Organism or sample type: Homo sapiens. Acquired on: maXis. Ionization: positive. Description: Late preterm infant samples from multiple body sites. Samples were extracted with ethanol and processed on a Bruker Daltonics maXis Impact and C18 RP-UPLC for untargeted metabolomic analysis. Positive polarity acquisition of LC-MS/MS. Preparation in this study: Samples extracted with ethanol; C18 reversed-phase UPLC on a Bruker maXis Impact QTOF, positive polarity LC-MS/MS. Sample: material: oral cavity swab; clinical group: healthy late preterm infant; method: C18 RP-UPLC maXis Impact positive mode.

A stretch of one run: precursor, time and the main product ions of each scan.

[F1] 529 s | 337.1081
335.1862 (11), 337.1079 (100)

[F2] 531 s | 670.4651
117.0928 (4), 157.1220 (1), 175.1346 (2), 337.1006 (1), 365.1422 (3), 389.2534 (2), 407.2060 (8), 447.2939 (3), 505.3406 (2), 617.3135 (2), 621.4392 (2), 667.5165 (3), 668.5186 (1), 670.4649 (100)

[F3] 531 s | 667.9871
117.0928 (72), 157.1033 (36), 157.1251 (44), 175.1342 (57), 186.1269 (56), 325.2059 (57), 337.1054 (69), 365.1443 (70), 389.2566 (60), 407.2011 (39), 447.2985 (59), 505.3409 (57), 665.4106 (46), 665.4971 (100)

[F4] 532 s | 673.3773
337.1071 (6), 365.1421 (7), 407.2089 (10), 617.3197 (2), 669.9604 (14), 670.4653 (100), 670.9654 (79), 671.4679 (38), 673.3792 (20)

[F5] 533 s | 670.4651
115.0766 (3), 215.0208 (3), 233.0319 (2), 337.1102 (3), 365.1375 (3), 389.2580 (3), 407.2081 (10), 447.2874 (3), 459.3282 (3), 563.3691 (2), 667.4564 (3), 667.5107 (4), 668.4966 (4), 670.4650 (100)

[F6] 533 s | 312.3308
88.0765 (7), 105.0345 (36), 149.0604 (100), 150.0640 (5), 310.3144 (5), 312.3290 (53)

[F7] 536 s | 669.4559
115.0745 (4), 143.1095 (6), 169.0133 (11), 187.0221 (4), 197.0108 (9), 325.2006 (5), 337.1060 (10), 338.1111 (3), 365.1386 (7), 666.5159 (6), 667.4488 (10), 667.5080 (10), 667.9479 (5), 669.4561 (100)

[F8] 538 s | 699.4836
115.0779 (2), 117.0946 (4), 175.1344 (3), 184.0733 (5), 186.1246 (2), 233.1750 (3), 311.2962 (5), 337.1065 (3), 339.2880 (4), 447.2940 (2), 679.4633 (2), 696.4667 (3), 697.4697 (4), 699.4837 (100)

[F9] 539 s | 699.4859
117.0923 (4), 157.1194 (1), 175.1323 (3), 184.0740 (3), 186.1228 (1), 311.2984 (1), 339.2921 (1), 349.1803 (1), 389.2539 (2), 447.2981 (3), 505.3410 (3), 563.3770 (2), 697.4732 (1), 699.4832 (100)

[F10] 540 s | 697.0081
99.0787 (34), 117.0909 (90), 157.1029 (68), 175.1329 (96), 186.1237 (30), 233.1803 (51), 337.1004 (64), 371.2421 (42), 389.2538 (100), 447.2967 (64), 505.3360 (67), 563.3794 (45), 679.4571 (44), 695.4451 (28)

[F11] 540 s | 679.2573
108.0875 (4), 115.0777 (2), 117.0915 (4), 175.1345 (2), 337.1069 (48), 338.1100 (9), 365.1382 (100), 366.1408 (21), 367.1467 (2)

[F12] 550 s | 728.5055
117.0918 (3), 175.1347 (2), 184.0758 (2), 447.2967 (4), 505.3389 (2), 563.3869 (2), 621.4212 (2), 724.9717 (3), 725.5042 (14), 725.8387 (16), 726.1732 (13), 726.5091 (7), 726.8473 (3), 728.5051 (100)

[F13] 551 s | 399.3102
115.9645 (11), 116.9733 (6), 133.9757 (4), 399.3116 (100)

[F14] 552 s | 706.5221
87.0457 (12), 99.0814 (9), 108.0870 (18), 115.0758 (11), 117.0920 (28), 137.1067 (6), 157.1229 (12), 175.1329 (26), 184.0749 (10), 233.1766 (11), 337.1104 (8), 365.1377 (100), 366.1405 (19), 703.5347 (6)

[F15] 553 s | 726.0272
117.0924 (100), 157.1042 (52), 175.1334 (80), 186.1257 (45), 233.1743 (39), 313.1972 (22), 389.2526 (67), 447.2953 (88), 505.3380 (64), 563.3815 (48), 621.4247 (48), 679.4677 (42), 723.3955 (41), 724.4703 (42)

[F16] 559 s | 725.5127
115.0759 (12), 117.0915 (14), 175.1329 (8), 313.2024 (9), 337.1069 (12), 438.2928 (10), 447.2978 (11), 467.3153 (11), 496.3339 (10), 563.3892 (8), 667.3326 (10), 679.4562 (12), 723.3992 (68), 725.5044 (100)

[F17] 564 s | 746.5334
99.0823 (37), 117.0920 (100), 175.1340 (91), 186.1255 (37), 233.1749 (51), 331.2101 (42), 389.2528 (99), 447.2956 (90), 505.3347 (63), 563.3799 (67), 564.3829 (34), 621.4223 (60), 679.4644 (52), 737.5067 (37)

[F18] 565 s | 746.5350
99.0813 (26), 115.0763 (33), 117.0917 (100), 157.1049 (26), 157.1211 (29), 175.1334 (60), 233.1741 (34), 331.2115 (30), 389.2537 (63), 447.2961 (70), 505.3401 (67), 563.3792 (55), 621.4207 (43), 679.4673 (45)

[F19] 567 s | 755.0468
117.0915 (87), 157.1065 (35), 175.1327 (87), 184.0745 (63), 186.1245 (41), 233.1754 (45), 313.1992 (36), 389.2549 (59), 447.2935 (100), 505.3383 (58), 563.3772 (58), 621.4164 (61), 679.4618 (57), 737.5076 (41)

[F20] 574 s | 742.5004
115.0754 (3), 117.0923 (3), 175.1324 (3), 184.0737 (4), 337.1102 (2), 365.1395 (2), 389.2521 (2), 417.2481 (3), 447.2971 (5), 505.3358 (3), 563.3902 (3), 621.4286 (2), 739.5797 (3), 742.5013 (100)

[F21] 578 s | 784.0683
117.0918 (93), 157.1043 (37), 175.1333 (74), 184.0727 (47), 186.1243 (60), 233.1756 (58), 313.1997 (35), 389.2537 (100), 447.2934 (88), 505.3384 (93), 563.3832 (75), 621.4213 (79), 679.4604 (41), 737.5080 (52)

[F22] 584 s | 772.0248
87.0457 (4), 115.0756 (10), 117.0929 (7), 157.1208 (4), 175.1310 (4), 186.1244 (4), 337.1055 (5), 389.2512 (6), 445.2770 (5), 447.2975 (7), 505.3379 (6), 563.3784 (9), 770.5168 (7), 772.0256 (100)

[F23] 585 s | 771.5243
87.0454 (4), 115.0764 (5), 117.0924 (4), 157.1253 (2), 175.1346 (2), 337.1049 (6), 338.1102 (4), 389.2530 (4), 505.3375 (4), 563.3649 (3), 591.3716 (3), 679.4641 (3), 749.0183 (2), 771.5225 (100)

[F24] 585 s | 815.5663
99.0805 (2), 117.0917 (7), 175.1331 (2), 186.1265 (4), 337.1063 (5), 389.2529 (3), 447.2935 (4), 505.3372 (6), 563.3818 (5), 621.4241 (3), 679.4665 (3), 737.4978 (3), 795.5459 (2), 815.5687 (100)

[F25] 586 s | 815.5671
117.0926 (4), 157.1215 (2), 175.1324 (2), 186.1247 (3), 331.2097 (2), 337.1020 (2), 389.2527 (2), 447.2953 (4), 505.3397 (4), 563.3809 (3), 621.4226 (4), 679.4686 (3), 737.5046 (2), 815.5677 (100)

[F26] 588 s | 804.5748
115.0760 (36), 117.0913 (100), 157.1041 (41), 175.1339 (90), 186.1254 (35), 233.1758 (46), 389.2541 (62), 447.2962 (94), 505.3380 (71), 563.3792 (76), 621.4225 (56), 679.4633 (56), 737.5067 (44), 802.8929 (38)

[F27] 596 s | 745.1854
99.0817 (6), 175.1309 (5), 337.1100 (6), 365.1443 (5), 389.2466 (5), 409.2725 (9), 409.7653 (6), 438.2815 (7), 467.3136 (7), 496.3317 (8), 496.8267 (6), 563.3755 (6), 737.5173 (5), 745.1867 (100)

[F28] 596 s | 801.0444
115.0739 (16), 117.0923 (10), 157.1228 (10), 175.1298 (10), 233.1738 (10), 389.2550 (12), 447.2959 (12), 621.4290 (11), 679.4559 (9), 737.5076 (9), 744.8544 (21), 745.1838 (19), 745.5186 (12), 801.0443 (100)

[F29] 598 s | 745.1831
117.0907 (6), 337.1079 (8), 338.1085 (4), 380.2541 (4), 409.2694 (4), 438.2919 (8), 438.7900 (6), 447.2958 (6), 467.3155 (7), 496.3308 (6), 525.3565 (6), 583.3983 (5), 737.5069 (5), 745.1862 (100)

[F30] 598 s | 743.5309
117.0927 (82), 157.1254 (64), 175.1309 (93), 337.1069 (84), 380.2495 (54), 389.2539 (63), 467.3141 (100), 467.8149 (63), 496.8334 (56), 525.3516 (58), 554.3757 (71), 563.3782 (67), 679.4621 (63), 737.5207 (59)

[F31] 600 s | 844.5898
117.0910 (3), 157.1039 (3), 175.1321 (5), 186.1238 (4), 337.1074 (4), 389.2531 (3), 447.2979 (4), 505.3349 (4), 563.3734 (5), 621.4227 (6), 679.4631 (4), 737.5035 (3), 795.5518 (3), 844.5882 (100)

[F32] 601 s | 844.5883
117.0919 (2), 186.1236 (4), 233.1760 (2), 337.1045 (2), 389.2509 (3), 447.2903 (3), 505.3371 (5), 506.3406 (2), 563.3798 (4), 621.4240 (3), 679.4637 (4), 737.5056 (2), 795.5548 (2), 844.5867 (100)

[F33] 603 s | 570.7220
174.0726 (7), 175.0699 (3), 203.0919 (5), 204.0914 (5), 232.1185 (4), 233.1138 (4), 247.0476 (6), 249.0668 (3), 251.0605 (3), 307.1007 (4), 337.1066 (4), 447.2948 (5), 563.3688 (4), 570.7230 (100)

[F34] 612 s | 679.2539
337.1053 (53), 338.1103 (11), 365.1372 (100), 366.1403 (22), 367.1416 (5)

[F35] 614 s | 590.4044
115.0758 (2), 203.0943 (3), 232.1155 (3), 233.1144 (2), 249.0650 (3), 365.1465 (2), 389.2507 (4), 423.1911 (2), 438.2889 (2), 447.2924 (3), 496.3304 (2), 505.3331 (3), 563.3757 (4), 590.4029 (100)

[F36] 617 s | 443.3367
179.0671 (3), 259.0334 (4), 351.8095 (4), 371.1594 (3), 389.1738 (7), 441.3212 (6), 441.3615 (5), 443.3367 (100)

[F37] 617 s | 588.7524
117.0903 (65), 174.0715 (97), 175.0706 (88), 203.0926 (81), 232.1136 (65), 261.1391 (77), 365.1464 (79), 389.2506 (77), 438.2884 (66), 447.2938 (69), 467.3024 (62), 505.3352 (69), 558.0157 (100), 563.3819 (96)

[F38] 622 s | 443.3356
259.0331 (5), 389.1753 (6), 441.3215 (4), 443.3363 (100)

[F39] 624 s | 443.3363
179.0660 (4), 259.0346 (5), 315.1005 (4), 333.1054 (6), 343.1679 (3), 389.1689 (7), 440.5136 (3), 441.3284 (3), 443.3369 (100)

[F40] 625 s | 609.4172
115.0776 (2), 117.0921 (2), 174.0712 (3), 175.1332 (2), 232.1136 (2), 233.1106 (2), 261.1332 (2), 389.2517 (3), 409.2690 (3), 438.2923 (2), 447.2946 (4), 505.3354 (3), 563.3765 (4), 609.4161 (100)

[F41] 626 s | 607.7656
117.0919 (63), 174.0706 (44), 203.0916 (61), 232.1125 (67), 233.1098 (47), 261.1354 (43), 365.1446 (40), 371.2408 (42), 380.2503 (60), 389.2542 (87), 447.2918 (77), 496.3345 (40), 505.3347 (89), 563.3798 (100)

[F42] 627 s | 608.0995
117.0915 (65), 155.0798 (42), 174.0728 (56), 175.1331 (39), 186.1238 (39), 232.1139 (100), 313.1991 (35), 389.2527 (67), 438.2900 (74), 438.7916 (52), 447.2939 (70), 496.3373 (54), 505.3362 (70), 563.3801 (67)

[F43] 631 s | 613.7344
174.0726 (20), 175.0686 (10), 203.0917 (13), 209.0303 (10), 249.0651 (13), 307.1049 (18), 365.1498 (14), 505.3379 (15), 563.3824 (15), 609.7490 (22), 610.0839 (64), 610.4191 (100), 610.7566 (47), 611.0866 (19)

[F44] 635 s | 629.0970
117.0891 (4), 155.0779 (4), 175.1349 (4), 233.1773 (3), 286.8866 (4), 389.2495 (4), 447.2945 (5), 467.3147 (3), 467.8174 (3), 496.3353 (3), 505.3374 (5), 563.3774 (7), 621.4206 (5), 629.1009 (100)

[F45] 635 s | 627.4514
117.0922 (5), 175.1330 (7), 232.1097 (5), 313.2016 (5), 371.2428 (6), 380.2473 (5), 438.2922 (6), 447.2909 (6), 478.0085 (5), 505.3419 (7), 542.0114 (6), 563.3771 (6), 624.0356 (100), 625.0364 (13)

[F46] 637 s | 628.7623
117.0919 (4), 175.1316 (4), 203.0949 (4), 232.1117 (4), 233.1751 (4), 380.2491 (4), 389.2566 (5), 409.2661 (5), 438.2888 (5), 447.2983 (9), 505.3394 (5), 563.3785 (5), 621.4179 (4), 628.7631 (100)

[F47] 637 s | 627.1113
117.0898 (8), 351.2246 (7), 389.2497 (6), 409.2680 (10), 447.2957 (7), 467.3109 (8), 467.8073 (6), 505.3372 (7), 542.0094 (8), 563.3774 (9), 621.4186 (8), 623.0342 (9), 624.0358 (100), 625.0385 (13)

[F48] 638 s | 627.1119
117.0909 (14), 380.2480 (10), 389.2512 (18), 409.2700 (11), 438.2891 (11), 447.2904 (17), 467.3063 (12), 505.3369 (15), 542.0103 (10), 563.3763 (10), 621.4218 (18), 623.0363 (10), 624.0350 (100), 625.0358 (11)

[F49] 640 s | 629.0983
117.0920 (3), 174.0720 (2), 389.2522 (5), 409.2655 (3), 438.2920 (4), 438.7945 (2), 447.2939 (7), 448.2980 (2), 467.3103 (4), 505.3345 (3), 563.3795 (6), 621.4222 (5), 622.4254 (2), 629.0984 (100)

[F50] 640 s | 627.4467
117.0907 (19), 175.1336 (20), 203.0932 (25), 232.1145 (20), 380.2503 (21), 389.2521 (38), 409.2698 (23), 438.2910 (22), 447.2940 (41), 467.3087 (24), 496.3300 (20), 505.3368 (29), 621.4196 (31), 624.0353 (100)

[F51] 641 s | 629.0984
117.0905 (4), 313.1960 (3), 380.2455 (3), 389.2523 (6), 409.2700 (3), 438.2882 (3), 438.7927 (3), 447.2944 (6), 467.3097 (3), 496.3367 (3), 505.3352 (5), 563.3782 (5), 621.4205 (5), 629.0977 (100)

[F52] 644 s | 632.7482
203.0924 (4), 232.1117 (4), 249.0622 (4), 307.1058 (4), 365.1439 (3), 481.2295 (3), 505.3326 (3), 621.4256 (6), 628.7658 (5), 629.0977 (58), 629.4327 (100), 629.7676 (59), 630.1027 (21), 630.4325 (6)

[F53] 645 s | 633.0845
174.0719 (13), 203.0930 (7), 249.0452 (7), 261.1298 (7), 447.2952 (7), 505.3344 (6), 563.3660 (9), 564.3815 (7), 621.4199 (7), 629.0970 (14), 629.4304 (65), 629.7684 (100), 630.1012 (53), 630.4404 (8)

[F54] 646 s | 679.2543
337.0679 (3), 337.1062 (50), 338.1064 (10), 339.1112 (2), 365.0594 (3), 365.1369 (100), 366.1423 (24), 367.1450 (3)

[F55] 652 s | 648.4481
117.0913 (4), 337.1057 (32), 338.1083 (3), 380.2473 (4), 389.2525 (5), 409.2720 (5), 438.2901 (5), 447.2938 (6), 467.3111 (6), 496.8360 (3), 505.3369 (6), 563.3766 (4), 621.4255 (5), 648.4464 (100)

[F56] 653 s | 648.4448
117.0918 (4), 337.1056 (22), 380.2469 (4), 389.2514 (6), 409.2692 (6), 438.2920 (5), 447.2932 (5), 467.3104 (4), 467.8148 (3), 496.3288 (3), 505.3369 (6), 563.3795 (5), 621.4221 (6), 648.4460 (100)

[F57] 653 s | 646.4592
117.0911 (67), 313.1999 (42), 337.1059 (100), 380.2469 (40), 389.2555 (88), 409.2662 (65), 438.2913 (81), 438.7917 (59), 447.2938 (86), 467.3129 (56), 496.3339 (46), 505.3363 (76), 563.3782 (69), 621.4211 (76)

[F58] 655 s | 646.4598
117.0914 (59), 175.1323 (47), 337.1049 (68), 351.2252 (39), 380.2470 (44), 389.2523 (69), 409.2691 (46), 438.2900 (57), 447.2965 (100), 467.3134 (59), 496.3335 (43), 505.3354 (78), 563.3759 (57), 621.4196 (78)

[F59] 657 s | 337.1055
335.1846 (14), 337.1059 (100)

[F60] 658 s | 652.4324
174.0715 (7), 232.1136 (7), 249.0630 (8), 307.1048 (7), 337.1052 (100), 338.1068 (14), 365.1458 (8), 563.3773 (9), 621.4199 (10), 648.4463 (15), 648.7797 (82), 649.1158 (80), 649.4498 (42), 649.7806 (11)

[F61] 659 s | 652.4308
174.0717 (7), 203.0944 (6), 232.1135 (7), 249.0630 (6), 251.0565 (6), 337.1058 (100), 338.1104 (18), 505.3386 (7), 621.4198 (8), 648.4466 (8), 648.7798 (79), 649.1135 (80), 649.4492 (43), 649.7822 (12)

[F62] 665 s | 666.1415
115.0758 (57), 117.0916 (49), 175.1344 (73), 371.2441 (57), 380.2447 (62), 389.2533 (100), 409.2655 (90), 438.2842 (72), 447.2892 (69), 467.3169 (81), 505.3360 (78), 563.3825 (67), 619.4071 (53), 621.4191 (68)

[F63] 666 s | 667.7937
117.0913 (5), 175.1315 (4), 380.2452 (5), 389.2505 (4), 409.2672 (10), 438.2903 (5), 447.2950 (7), 467.3081 (5), 467.8121 (5), 496.3310 (5), 505.3390 (5), 563.3759 (7), 621.4230 (8), 667.7939 (100)

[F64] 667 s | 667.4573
115.0754 (4), 117.0921 (4), 351.2268 (4), 380.2438 (5), 389.2500 (6), 409.2672 (3), 438.2912 (6), 447.2939 (8), 467.3132 (4), 505.3377 (7), 525.3527 (3), 563.3813 (6), 621.4218 (6), 667.4583 (100)

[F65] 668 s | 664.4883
117.0916 (100), 186.1250 (46), 331.2094 (51), 380.2459 (54), 389.2519 (58), 409.2677 (88), 409.7663 (49), 438.2907 (69), 447.2947 (92), 467.3098 (58), 496.3307 (56), 505.3326 (72), 563.3774 (68), 621.4262 (63)

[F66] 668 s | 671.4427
174.0703 (5), 203.0963 (3), 232.1126 (3), 481.2376 (3), 505.3371 (3), 621.4200 (4), 667.4584 (8), 667.7200 (2), 667.7917 (64), 668.1276 (100), 668.3816 (3), 668.4615 (56), 668.7955 (19), 669.1274 (6)

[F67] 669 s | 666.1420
115.0755 (34), 117.0916 (41), 380.2472 (48), 389.2497 (83), 409.2715 (55), 438.2895 (60), 447.2938 (100), 467.3126 (56), 467.8094 (39), 496.3281 (49), 505.3368 (80), 525.3531 (37), 563.3788 (74), 621.4207 (68)

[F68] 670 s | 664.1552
117.0918 (64), 186.1249 (46), 380.2472 (61), 389.2520 (83), 409.2698 (60), 409.7722 (47), 438.2890 (81), 447.2931 (92), 467.3094 (52), 496.3326 (57), 505.3370 (100), 525.3511 (60), 563.3793 (55), 621.4204 (78)

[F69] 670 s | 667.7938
117.0917 (4), 380.2466 (4), 389.2517 (7), 409.2694 (5), 438.2901 (7), 438.7914 (3), 447.2958 (8), 467.3148 (6), 496.3332 (5), 505.3382 (7), 525.3511 (3), 563.3824 (7), 621.4223 (6), 667.7938 (100)

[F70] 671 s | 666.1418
117.0910 (81), 175.1326 (58), 233.1754 (40), 380.2448 (44), 389.2509 (97), 409.2670 (77), 438.2909 (93), 447.2921 (100), 467.3123 (68), 496.3328 (49), 505.3372 (72), 525.3555 (46), 563.3779 (89), 621.4184 (73)

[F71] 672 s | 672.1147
174.0714 (15), 232.1153 (12), 249.0630 (11), 307.1056 (12), 365.1465 (11), 423.1848 (10), 505.3367 (10), 539.2734 (10), 621.4197 (13), 667.7931 (11), 668.1260 (23), 668.4651 (100), 668.7989 (73), 669.1338 (17)

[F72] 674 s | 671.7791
117.0913 (5), 174.0730 (5), 203.0947 (4), 209.0323 (4), 232.1133 (5), 249.0644 (7), 481.2266 (5), 621.4143 (7), 667.7917 (22), 668.1259 (100), 668.4631 (88), 668.7970 (39), 669.1321 (10), 669.4637 (5)

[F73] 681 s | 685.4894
117.0921 (71), 337.1036 (52), 351.2260 (39), 380.2440 (39), 409.2684 (60), 438.2920 (43), 447.2972 (52), 466.3006 (39), 467.3135 (50), 505.3381 (100), 561.3661 (36), 563.3806 (38), 679.4625 (50), 680.4623 (37)

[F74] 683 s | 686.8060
117.0910 (5), 331.2104 (4), 389.2506 (7), 409.2644 (6), 438.2906 (10), 447.2931 (8), 448.2925 (4), 467.3120 (7), 496.3306 (6), 505.3337 (6), 554.3740 (6), 621.4182 (8), 679.4637 (9), 686.8046 (100)

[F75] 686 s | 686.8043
117.0913 (6), 233.1744 (5), 380.2471 (6), 389.2479 (7), 409.2668 (7), 438.2887 (8), 447.2930 (10), 467.3118 (7), 496.3307 (5), 505.3347 (9), 563.3755 (8), 621.4164 (6), 679.4642 (9), 686.8043 (100)

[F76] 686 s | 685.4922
117.0916 (66), 175.1328 (66), 380.2464 (64), 389.2531 (70), 409.2697 (54), 438.2887 (63), 447.2935 (100), 467.3116 (63), 467.8112 (53), 496.8344 (46), 505.3350 (85), 563.3744 (61), 621.4179 (75), 679.4651 (86)

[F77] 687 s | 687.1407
117.0908 (5), 186.1256 (4), 389.2527 (6), 409.2697 (7), 438.2899 (6), 447.2933 (7), 467.3106 (6), 496.3324 (4), 505.3327 (6), 525.3503 (4), 563.3794 (5), 621.4216 (5), 679.4643 (5), 687.1403 (100)

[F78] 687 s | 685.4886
175.1327 (69), 380.2470 (76), 389.2503 (91), 409.2680 (81), 438.2876 (100), 438.7906 (63), 447.2932 (94), 467.3068 (94), 467.8097 (64), 496.3324 (82), 505.3369 (92), 563.3754 (80), 621.4186 (90), 679.4641 (92)

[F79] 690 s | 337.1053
133.9762 (4), 335.1832 (16), 335.2180 (4), 337.1063 (100)

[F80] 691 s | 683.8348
117.0914 (69), 380.2465 (78), 389.2536 (81), 409.2675 (95), 438.2898 (99), 438.7897 (67), 447.2935 (100), 467.3110 (82), 496.3332 (66), 505.3344 (93), 525.3541 (52), 563.3773 (70), 621.4200 (66), 679.4629 (89)

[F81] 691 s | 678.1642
117.0914 (8), 337.1058 (46), 338.1096 (9), 365.1377 (100), 366.1382 (21), 380.2492 (14), 389.2506 (8), 409.2698 (13), 409.7694 (8), 438.2883 (12), 447.2971 (12), 467.3120 (8), 496.3351 (8), 505.3377 (9)

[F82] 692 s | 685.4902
117.0914 (43), 175.1335 (45), 380.2491 (66), 389.2519 (66), 409.2682 (69), 438.2896 (75), 447.2926 (100), 467.3098 (66), 496.3320 (61), 505.3349 (75), 525.3526 (45), 563.3788 (68), 621.4194 (97), 679.4626 (92)

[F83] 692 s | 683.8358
117.0918 (65), 380.2448 (82), 389.2520 (100), 409.2677 (87), 409.7665 (47), 438.2920 (84), 447.2932 (96), 467.3123 (67), 467.8127 (50), 496.3327 (84), 505.3336 (84), 563.3781 (63), 621.4163 (80), 679.4634 (85)

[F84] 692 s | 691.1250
174.0720 (3), 203.0904 (3), 307.1029 (5), 505.3357 (3), 563.3806 (4), 621.4189 (3), 679.4664 (4), 686.8090 (3), 687.1417 (16), 687.4755 (100), 687.8101 (74), 688.1432 (48), 688.4796 (12), 688.8086 (3)

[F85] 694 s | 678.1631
117.0908 (9), 337.1038 (44), 338.1064 (7), 365.1367 (100), 366.1405 (13), 380.2449 (8), 389.2509 (12), 409.2661 (11), 438.2880 (11), 438.7908 (8), 447.2923 (11), 467.3105 (11), 496.3299 (10), 505.3337 (9)

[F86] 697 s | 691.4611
117.0896 (7), 174.0710 (12), 175.1359 (11), 447.2956 (11), 481.2316 (10), 505.3392 (9), 621.4196 (11), 679.4561 (7), 687.4637 (18), 687.8069 (100), 688.1458 (72), 688.4771 (46), 688.8066 (9), 689.1499 (8)

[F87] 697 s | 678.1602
175.1333 (5), 186.1231 (5), 337.1045 (49), 338.1035 (7), 351.2286 (7), 365.1358 (100), 366.1399 (19), 380.2459 (7), 409.2686 (7), 438.2912 (9), 447.2948 (5), 467.3101 (5), 496.3286 (5), 505.3308 (6)

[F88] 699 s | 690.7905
365.1471 (2), 505.3301 (3), 621.4214 (2), 679.4589 (2), 686.8101 (11), 687.1394 (100), 687.3953 (4), 687.4739 (99), 687.7119 (3), 687.8094 (69), 688.1421 (21), 688.4807 (10), 688.8165 (5)

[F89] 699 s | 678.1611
186.1222 (5), 233.1731 (7), 337.1060 (54), 338.1091 (9), 365.1365 (100), 366.1406 (19), 389.2473 (9), 409.2654 (5), 438.2839 (5), 447.2929 (7), 467.3057 (7), 496.3359 (6), 505.3369 (6), 525.3492 (6)

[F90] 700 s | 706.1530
175.1348 (4), 233.1796 (4), 243.0997 (4), 365.1363 (100), 366.1393 (22), 380.2510 (4), 389.2502 (9), 409.2667 (4), 447.2945 (6), 467.3170 (8), 496.3310 (7), 505.3333 (5), 679.4673 (6), 706.1522 (73)

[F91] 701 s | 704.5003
115.0751 (5), 157.1022 (5), 215.1432 (5), 291.2180 (4), 365.1361 (100), 366.1375 (12), 389.2530 (7), 409.2635 (11), 438.2885 (5), 438.7980 (5), 447.2917 (6), 496.3345 (5), 621.4279 (5), 679.4667 (7)
